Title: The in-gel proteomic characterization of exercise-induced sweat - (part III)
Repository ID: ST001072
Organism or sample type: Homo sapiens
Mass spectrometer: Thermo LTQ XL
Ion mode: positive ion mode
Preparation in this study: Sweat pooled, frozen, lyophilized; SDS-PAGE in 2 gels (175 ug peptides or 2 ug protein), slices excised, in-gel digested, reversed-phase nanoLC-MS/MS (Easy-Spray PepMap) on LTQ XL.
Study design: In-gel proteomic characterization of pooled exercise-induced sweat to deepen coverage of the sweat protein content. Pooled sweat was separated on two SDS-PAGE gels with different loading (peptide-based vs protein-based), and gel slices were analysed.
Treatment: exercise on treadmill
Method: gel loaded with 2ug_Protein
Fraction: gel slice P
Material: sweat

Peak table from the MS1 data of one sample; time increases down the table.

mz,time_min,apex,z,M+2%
832.850,7.80,8.7e4,-,-
1198.787,7.93,1.6e5,1,-
1102.803,7.93,1.6e5,-,-
1468.738,7.93,1.0e5,-,-
1097.848,8.06,1.7e5,-,-
1503.777,8.06,1.1e5,1,-
792.857,8.20,1.4e5,-,-
1384.829,8.33,1.3e5,-,-
983.856,8.46,1.6e5,-,-
1372.757,8.59,2.0e5,1,-
1253.810,8.86,1.4e5,-,-
1276.776,8.99,1.4e5,-,-
1079.837,8.99,9.7e4,-,-
1508.733,8.99,9.6e4,-,-
1816.682,9.25,1.2e5,-,-
1332.764,9.52,1.8e5,-,-
1193.831,9.65,3.3e5,-,-
1523.764,9.65,1.2e5,-,-
1602.716,9.65,8.3e4,1,-
1236.783,9.78,3.8e5,1,-
1367.802,9.78,2.9e5,-,-
1271.821,9.78,9.9e4,-,-
966.829,9.91,3.5e5,-,-
1773.730,9.91,9.5e4,-,-
1637.756,10.04,2.0e5,-,-
1720.700,10.04,8.3e4,-,-
1062.811,10.17,2.3e5,-,-
1314.773,10.17,2.1e5,-,-
696.875,10.17,1.7e5,-,-
1811.728,10.17,1.5e5,1,-
1642.710,10.17,1.4e5,1,-
1506.736,10.31,2.7e5,-,-
870.847,10.31,1.8e5,1,-
1776.688,10.31,1.3e5,1,62
1427.782,10.31,1.1e5,-,-
1463.784,10.44,1.9e5,-,-
1854.679,10.44,1.2e5,-,-
1044.819,10.44,1.1e5,1,-
1450.747,10.44,8.5e4,-,-
1912.663,10.44,8.3e4,1,-
1410.755,10.58,3.2e5,-,-
1140.801,10.58,3.0e5,-,-
1680.708,10.58,1.9e5,-,-
1584.726,10.58,1.7e5,1,36
1546.728,10.58,1.5e5,-,-
1950.661,10.58,1.1e5,-,-
1682.705,10.58,8.8e4,-,-
540.914,10.71,1.7e5,-,-
1907.710,10.71,1.4e5,1,34
1733.738,10.71,1.0e5,-,-
1758.698,10.71,8.6e4,1,51
1488.744,10.71,8.4e4,1,-
1541.774,10.84,1.4e5,1,35
1498.822,11.10,1.2e5,-,-
1768.776,11.22,1.2e5,-,-
1654.783,11.22,1.1e5,-,-
1594.803,11.75,2.5e5,1,19
1599.758,11.75,1.3e5,1,-
1864.758,11.75,1.0e5,-,-
1480.811,11.75,9.2e4,-,-
1324.850,11.88,6.1e5,1,11
828.878,11.88,3.6e5,1,4
810.867,11.88,3.5e5,1,-
809.884,11.88,2.3e5,-,-
827.895,11.88,2.0e5,-,-
1114.875,11.88,1.2e5,-,-
923.877,12.01,4.5e5,1,-
1329.806,12.01,2.9e5,1,-
1210.858,12.01,1.7e5,1,14
658.878,12.01,1.1e5,-,-
670.949,12.14,5.1e5,-,-
653.923,12.14,4.3e5,1,-
1054.896,12.14,4.0e5,1,11
539.930,12.14,3.6e5,-,-
928.832,12.14,2.5e5,1,7
557.941,12.14,1.2e5,-,-
784.942,12.27,3.9e5,1,4
675.905,12.27,2.2e5,-,-
556.957,12.27,2.0e5,-,-
562.896,12.27,1.8e5,-,-
801.969,12.27,1.7e5,1,-
946.842,12.27,1.6e5,-,-
1059.851,12.27,9.0e4,1,-
1334.762,12.27,8.7e4,-,-
806.924,12.39,1.3e5,1,-
789.897,12.39,1.1e5,-,-
692.931,12.39,8.3e4,-,-
680.860,12.65,1.1e5,-,-
545.338,15.01,1.0e5,1,-
523.356,15.13,6.0e5,1,4
501.374,15.25,2.0e6,1,3
688.397,15.48,1.9e5,1,-
824.329,15.73,1.3e5,1,-
642.298,15.85,2.3e5,1,-
710.336,15.85,1.1e5,1,-
596.344,15.85,9.1e4,-,-
725.392,15.97,1.2e5,1,-
648.803,15.97,9.8e4,2,-
642.797,15.97,8.3e4,-,-
594.368,16.09,4.6e5,1,-
